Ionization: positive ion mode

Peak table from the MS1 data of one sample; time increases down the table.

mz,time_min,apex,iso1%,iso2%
158.001,0.10,6.7e1,-,-
158.003,0.14,7.5e1,-,-
158.962,0.16,1.1e2,-,-
143.959,0.34,3.9e1,-,-
118.944,0.34,3.5e1,-,-
186.960,0.36,4.5e1,-,-
135.946,0.36,3.5e1,-,-
186.956,0.52,3.7e1,-,-
143.962,0.53,4.1e1,-,-
186.961,0.58,3.6e1,-,-
128.953,0.59,6.1e1,-,-
129.139,0.69,4.9e1,-,-
100.025,0.71,6.5e1,-,-
123.042,0.71,6.2e1,-,-
410.926,0.71,5.2e1,-,-
411.925,0.71,4.4e1,-,-
226.989,0.71,3.5e1,-,-
640.887,0.72,1.2e2,-,-
202.974,0.72,1.1e2,-,-
268.947,0.72,1.1e2,-,-
201.976,0.72,9.9e1,-,-
312.914,0.72,9.9e1,-,-
184.962,0.72,9.3e1,-,-
382.927,0.72,8.1e1,-,-
151.952,0.72,7.7e1,-,-
384.924,0.72,7.5e1,-,-
641.880,0.72,7.5e1,-,-
224.907,0.72,6.6e1,-,-
153.951,0.72,6.3e1,-,-
238.885,0.72,5.9e1,-,-
412.923,0.72,5.7e1,-,-
105.965,0.72,5.6e1,-,-
642.881,0.72,5.5e1,-,-
105.005,0.72,5.4e1,-,-
427.899,0.72,4.9e1,-,-
226.904,0.72,4.7e1,-,-
524.906,0.72,4.7e1,-,-
428.897,0.72,4.5e1,-,-
239.967,0.72,4.5e1,-,-
270.946,0.72,4.4e1,-,-
383.927,0.72,4.4e1,-,-
655.863,0.72,4.0e1,-,-
670.835,0.72,3.9e1,-,-
680.827,0.72,3.2e1,-,-
152.040,0.72,3.2e1,-,-
149.954,0.73,1.2e2,-,-
265.929,0.73,9.4e1,-,-
222.908,0.73,9.2e1,-,-
214.915,0.73,8.0e1,-,-
183.966,0.73,7.8e1,-,-
267.930,0.73,7.4e1,-,-
414.876,0.73,4.3e1,-,-
110.268,0.73,3.9e1,-,-
255.939,0.73,3.4e1,-,-
130.019,0.74,4.8e1,-,-
133.001,0.74,4.5e1,-,-
1304.365,0.79,1.2e2,-,-
887.531,0.79,1.1e2,-,-
1137.430,0.79,9.5e1,-,-
462.770,0.79,1.2e2,-,-
376.809,0.79,8.7e1,-,-
1004.505,0.79,7.4e1,-,-
586.876,0.80,1.0e2,-,-
322.970,0.83,8.9e1,-,-
133.061,0.84,6.9e1,-,-
106.052,0.84,6.3e1,-,-
331.102,0.84,6.2e1,-,-
104.357,0.85,1.1e2,-,-
104.402,0.85,5.7e1,-,-
105.113,0.85,1.2e2,-,-
131.057,0.85,7.9e1,-,-
642.968,0.85,4.4e1,-,-
214.059,0.86,1.2e2,-,-
102.055,0.86,1.1e2,-,-
120.065,0.86,4.3e1,-,-
605.020,0.88,5.9e1,-,-
263.089,0.88,4.4e1,-,-
556.069,0.89,7.3e1,-,-
255.109,0.89,7.2e1,-,-
157.101,0.90,3.6e1,-,-
213.068,0.90,3.2e1,-,-
302.027,0.91,1.1e2,-,-
264.022,0.91,7.7e1,-,-
203.150,0.92,1.0e2,-,-
246.064,0.92,7.9e1,-,-
176.112,0.92,7.0e1,-,-
1021.189,0.92,3.8e1,-,-
705.176,0.93,7.3e1,-,-
1163.304,0.93,5.9e1,-,-
462.184,0.93,5.8e1,-,-
1179.275,0.93,4.4e1,-,-
149.066,0.93,3.2e1,-,-
238.038,0.94,1.2e2,-,-
360.147,0.94,1.0e2,-,-
289.090,0.94,1.0e2,-,-
476.167,0.94,9.6e1,-,-
837.139,0.94,9.4e1,-,-
189.041,0.94,9.4e1,-,-
461.996,0.94,8.7e1,-,-
738.157,0.94,7.8e1,-,-
